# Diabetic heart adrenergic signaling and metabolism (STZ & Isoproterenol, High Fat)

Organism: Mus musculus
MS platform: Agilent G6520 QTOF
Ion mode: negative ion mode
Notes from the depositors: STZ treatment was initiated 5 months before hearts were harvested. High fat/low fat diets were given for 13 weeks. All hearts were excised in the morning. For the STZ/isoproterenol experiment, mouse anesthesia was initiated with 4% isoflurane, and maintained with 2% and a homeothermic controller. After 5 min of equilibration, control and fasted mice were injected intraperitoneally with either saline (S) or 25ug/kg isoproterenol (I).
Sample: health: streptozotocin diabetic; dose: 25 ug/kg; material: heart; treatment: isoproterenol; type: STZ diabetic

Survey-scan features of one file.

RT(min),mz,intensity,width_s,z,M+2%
18.46,245.099,1.2e3,10,-,-
18.46,1121.983,8.4e2,157,-,-
18.48,263.099,8.7e2,9,-,-
18.48,275.093,8.3e2,13,-,-
18.48,579.227,8.0e2,16,-,-
18.50,122.960,1.6e3,178,-,-
18.51,214.904,1.9e3,104,-,-
18.53,116.952,1.1e3,38,-,-
18.53,377.121,1.1e3,8,-,-
18.55,345.089,8.4e2,9,-,-
18.55,476.314,8.0e2,8,-,-
18.56,309.087,2.0e3,13,-,-
18.56,336.883,1.2e3,71,-,-
18.58,393.118,1.0e3,9,-,-
18.58,307.065,9.4e2,24,-,-
18.58,145.051,8.1e2,17,-,-
18.58,293.880,8.0e2,7,-,-
18.60,245.076,1.3e3,7,-,-
18.60,227.059,9.3e2,7,-,-
18.60,248.960,8.1e2,38,-,-
18.61,174.949,9.2e2,17,-,-
18.63,231.052,2.8e3,8,-,-
18.63,233.064,1.3e3,5,-,-
18.65,461.253,1.9e3,145,-,-
18.65,116.947,1.2e3,14,-,-
18.65,219.066,8.7e2,14,-,-
18.66,71.009,3.4e3,8,-,-
18.66,144.058,1.6e3,8,-,-
18.66,205.061,1.1e3,7,-,-
18.66,463.246,1.0e3,13,-,-
18.66,170.037,9.2e2,7,-,-
18.68,189.050,1.6e3,5,-,-
18.70,407.263,2.8e3,144,-,-
18.70,205.057,1.2e3,12,-,-
18.70,540.035,8.8e2,10,-,-
18.73,112.037,1.4e3,7,-,-
18.73,322.030,1.1e3,10,-,-
18.73,289.042,8.1e2,7,-,-
18.75,156.021,1.8e3,6,-,-
18.76,114.013,2.1e3,8,-,-
18.76,629.095,1.9e3,6,-,-
18.76,88.035,1.8e3,9,-,-
18.76,162.829,9.0e2,7,-,-
18.78,938.969,8.9e2,78,-,-
18.80,644.006,2.1e3,10,1,-
18.81,161.036,2.6e3,7,-,-
18.81,328.968,1.6e3,4,-,-
18.83,145.043,2.4e3,6,-,-
18.83,177.029,1.5e3,6,-,-
18.83,103.033,1.4e3,8,-,-
18.83,82.061,9.8e2,7,-,-
18.83,489.261,9.0e2,23,1,-
18.85,536.049,1.1e3,9,-,-
18.85,434.278,1.0e3,50,-,-
18.86,399.083,3.5e3,8,1,-
18.86,413.096,1.2e3,7,-,-
18.86,131.026,9.9e2,6,-,-
18.86,303.038,9.8e2,6,-,-
18.88,173.072,2.3e3,7,-,-
18.88,134.886,9.5e2,69,-,-
18.90,288.029,2.6e3,6,-,-
18.91,138.983,1.6e3,10,-,-
18.91,188.962,8.3e2,7,-,-
18.93,72.988,2.0e3,14,-,-
18.93,170.960,2.0e3,17,-,-
18.93,157.002,1.7e3,13,-,-
18.93,348.011,1.6e3,9,-,-
18.93,74.019,9.4e2,16,-,-
18.93,326.957,8.0e2,12,-,-
18.95,278.024,3.5e3,12,-,-
18.95,572.058,1.7e3,12,1,-
18.95,603.933,1.0e3,6,-,-
18.95,228.987,9.2e2,9,-,-
18.95,192.958,8.9e2,12,-,-
18.96,304.980,1.9e3,7,-,-
18.96,158.005,1.7e3,11,-,-
18.96,290.968,9.2e2,12,-,-
18.98,386.953,4.1e3,13,1,15
18.98,565.026,2.3e3,13,-,-
18.98,542.047,1.1e3,11,-,-
18.98,190.962,1.1e3,13,-,-
18.99,300.034,2.7e3,10,-,-
18.99,136.977,2.6e3,15,-,-
18.99,174.960,2.4e3,17,-,-
18.99,87.003,9.0e2,14,-,-
19.04,313.955,2.3e3,31,-,-
19.08,407.263,2.3e3,78,-,-
19.08,316.951,1.2e3,19,-,-
19.13,235.979,4.1e3,28,-,-
19.13,138.978,1.4e3,12,-,-
19.13,116.952,9.3e2,12,-,-
19.16,603.939,1.1e3,28,-,-
19.16,489.254,9.6e2,11,-,-
19.16,463.254,8.0e2,14,-,-
19.19,395.071,2.8e3,11,1,-
19.19,598.012,1.3e3,9,1,-
19.21,255.073,8.0e2,12,-,-
19.23,582.038,3.8e3,9,1,-
19.23,146.034,1.2e3,7,-,-
19.23,288.900,1.0e3,7,-,-
